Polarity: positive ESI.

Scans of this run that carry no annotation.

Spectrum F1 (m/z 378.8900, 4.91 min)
strong (>30%): 195.122 197.898 208.888 217.187 226.899 226.949 250.080 263.932 280.869 309.919 317.985 337.979 377.303 377.323
medium (5-30%): 195.141 198.073 225.054 243.029 267.877 290.186 295.929 337.136

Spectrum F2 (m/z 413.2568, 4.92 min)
strong (>30%): 206.901 218.935 218.946 234.967 246.932 271.156 272.858 273.255 276.888 278.893 287.210 294.940 301.146 302.145 306.881 325.285 327.160 331.922 336.844 343.126 381.248 387.987

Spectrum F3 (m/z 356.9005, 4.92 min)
strong (>30%): 220.935 288.924
medium (5-30%): 220.953 225.065 234.913 236.073 239.987 248.988 250.917 256.876 258.904 261.029 261.878 273.863 274.177 276.888 288.972 298.067 309.854 329.929 338.346 339.340

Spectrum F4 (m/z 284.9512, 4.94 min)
strong (>30%): 197.124 198.955 199.039 203.013 206.162 216.919 219.068 222.074 223.083 225.134 228.947 230.109 240.084 240.232 243.105 245.181 245.980 249.220 251.196 254.975 267.106 270.247

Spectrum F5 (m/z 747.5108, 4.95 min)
strong (>30%): 226.950 242.928
medium (5-30%): 198.956 200.952 214.936 226.962 226.968 253.940 256.954 272.939 284.962 311.130 330.945 335.225 341.855 367.114 414.898 422.895 430.886 430.912 472.895 636.819

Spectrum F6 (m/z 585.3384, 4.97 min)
strong (>30%): 198.124 198.956 200.955 205.071 226.947 226.957 226.974 226.986 227.957 238.218 244.994 311.004 358.865 371.217 378.928 380.890 394.886 422.898 430.970 491.843 497.802 509.920

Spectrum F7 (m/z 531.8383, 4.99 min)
strong (>30%): 226.953 288.926 398.905 489.797
medium (5-30%): 198.955 200.949 242.929 272.950 280.923 311.692 326.949 329.210 331.928 336.806 357.147 362.923 393.969 415.978 424.895 444.994 460.890 490.814

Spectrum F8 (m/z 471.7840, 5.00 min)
strong (>30%): 200.952 226.951 254.922 275.893 336.920
medium (5-30%): 200.981 201.865 268.993 288.933 292.920 305.016 310.016 318.955 328.940 330.863 375.211 414.384 427.964 442.801 443.929 446.995 469.331

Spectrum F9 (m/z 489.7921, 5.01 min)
strong (>30%): 226.954 288.921
medium (5-30%): 199.125 200.951 216.926 242.927 245.964 258.899 287.021 304.898 307.866 316.964 374.899 381.803 388.872 397.910 404.905 417.878 425.056 446.812 461.914 487.267

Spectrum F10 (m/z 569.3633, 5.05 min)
strong (>30%): 226.951 232.911 270.955 371.234
medium (5-30%): 200.946 221.158 226.967 227.954 233.081 254.899 316.793 363.929 371.252 376.923 390.914 396.834 430.843 471.795 474.904 486.841 498.832 553.440

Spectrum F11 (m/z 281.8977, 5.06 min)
strong (>30%): 279.097 280.097
medium (5-30%): 203.057 205.047 205.123 208.987 214.939 220.055 220.944 221.021 221.194 223.044 235.135 238.050 238.112 239.238 240.986 248.110 250.176 259.942 264.110 264.194

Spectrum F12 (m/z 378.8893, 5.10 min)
strong (>30%): 195.120 198.956 201.870 215.900 235.009 242.926 243.941 266.913 310.291 323.936 337.975 343.293 359.224
medium (5-30%): 200.970 208.874 222.861 239.074 294.917 310.914 329.948 347.222 349.219

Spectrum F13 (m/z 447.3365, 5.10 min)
strong (>30%): 198.956 226.950 242.927 286.921 314.906 411.354
medium (5-30%): 203.956 204.963 222.909 226.980 266.878 278.927 284.877 286.907 306.943 331.921 367.151 385.201 389.047 407.084 409.273 414.293

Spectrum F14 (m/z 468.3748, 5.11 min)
strong (>30%): 194.929 198.960 226.951 262.921 283.174 284.175 330.910 356.923 409.855
medium (5-30%): 204.092 218.912 247.946 256.960 262.940 282.145 285.172 335.024 353.900 358.917 399.359 408.849 434.883

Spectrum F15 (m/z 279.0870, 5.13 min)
strong (>30%): 201.047 205.017 219.056
medium (5-30%): 199.028 201.076 202.047 202.061 202.998 203.013 203.063 203.921 206.017 210.976 220.059 221.085 226.948 234.115 235.182 236.033 238.956 255.942 262.103

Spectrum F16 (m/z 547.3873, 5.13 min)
strong (>30%): 305.139
medium (5-30%): 198.956 211.024 216.922 226.951 226.967 306.148 323.152 425.745 434.917 471.801 489.800 521.875
weak (<5%): 220.929 243.944 286.925 294.919 362.925 414.890 460.801 477.823 503.860

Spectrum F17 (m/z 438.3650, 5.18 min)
strong (>30%): 239.149
medium (5-30%): 195.124 198.953 213.032 226.955 226.970 232.908 239.183 240.146 260.913 287.083 300.892 301.213 308.923 321.124 322.907 341.046 371.888 372.164 372.180 381.942 393.006

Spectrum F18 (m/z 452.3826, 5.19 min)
strong (>30%): 239.151
medium (5-30%): 195.147 197.210 198.958 212.942 216.930 226.950 237.123 246.942 246.963 248.933 260.925 264.889 270.993 275.911 286.894 289.907 292.833 304.897 332.916 356.916 357.880

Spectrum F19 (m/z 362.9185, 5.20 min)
strong (>30%): 225.048 225.917 226.954 294.879 295.956
medium (5-30%): 204.957 205.979 206.155 227.054 227.917 229.009 236.994 250.110 253.872 256.991 271.205 300.025 318.138 337.967 348.936 361.154 361.418

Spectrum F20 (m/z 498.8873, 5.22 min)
strong (>30%): 226.951
medium (5-30%): 225.050 226.967 226.985 227.958 270.951 283.176 284.178 284.191 322.882 327.218 336.799 408.936 441.300
weak (<5%): 239.142 256.998 305.028 332.911 345.928 353.909 360.947 367.890

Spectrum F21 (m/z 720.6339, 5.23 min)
strong (>30%): 226.952
medium (5-30%): 198.959 200.950 216.922 231.022 242.933 280.251 288.931 299.933 341.936 360.873 400.864 446.901 450.906 471.872 531.918 532.856 583.904 587.906 591.799 598.918 642.823

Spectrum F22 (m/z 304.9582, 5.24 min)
strong (>30%): 245.118
medium (5-30%): 195.104 199.162 206.140 208.903 211.101 212.230 218.256 225.024 225.918 228.949 229.107 237.925 243.177 246.120 246.132 248.821 268.193 274.986 286.839 286.974 292.851

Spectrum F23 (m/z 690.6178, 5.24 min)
strong (>30%): 198.958 220.935 226.950
medium (5-30%): 200.948 225.056 226.051 226.970 243.939 288.918 294.924 294.941 300.946 329.242 348.974 371.167 372.836 430.910 487.873 534.901 557.889 684.639 688.189

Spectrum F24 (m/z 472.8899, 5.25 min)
strong (>30%): 200.959 223.150 226.952 294.921 308.898 336.930 402.916 434.816 439.350 471.332
medium (5-30%): 230.002 250.915 271.033 290.895 316.916 338.808 357.940 383.083 389.892 397.013 406.960 454.189

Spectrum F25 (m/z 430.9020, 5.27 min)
strong (>30%): 226.951
medium (5-30%): 225.049 226.980 249.182 371.944 429.390

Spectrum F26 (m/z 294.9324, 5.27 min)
strong (>30%): 203.070 226.956
medium (5-30%): 197.896 208.885 210.976 221.017 226.056 226.098 226.897 234.913 236.073 242.166 243.051 248.908 252.948 256.925 262.121 265.944 279.227 293.100 293.113 293.284

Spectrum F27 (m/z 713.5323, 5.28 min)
strong (>30%): 303.231 433.308
medium (5-30%): 226.951 288.924 294.926 303.256 304.237 420.888 434.309
weak (<5%): 216.925

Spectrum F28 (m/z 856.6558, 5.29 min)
strong (>30%): 226.952
medium (5-30%): 198.957 200.955 226.966 226.989 227.956 232.894 242.930 294.933 362.921 399.327 400.891 430.849 433.202 467.835 526.816 561.852 594.462 635.912 760.800 776.221 788.411

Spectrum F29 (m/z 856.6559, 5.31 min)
strong (>30%): 226.951
medium (5-30%): 200.960 226.978 227.947 294.943 298.940 316.889 320.883 360.868 363.881 396.887 405.892 439.309 456.822 493.841 526.850 580.336 645.843 664.873 685.814 718.846 720.854

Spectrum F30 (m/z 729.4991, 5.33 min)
strong (>30%): 226.953
medium (5-30%): 198.957 242.923 269.194 288.917 294.943 319.195 330.912 357.150 362.913 373.104 390.937 393.315 430.906 449.282 451.316 502.900 550.898 577.327 612.870 655.541 729.495
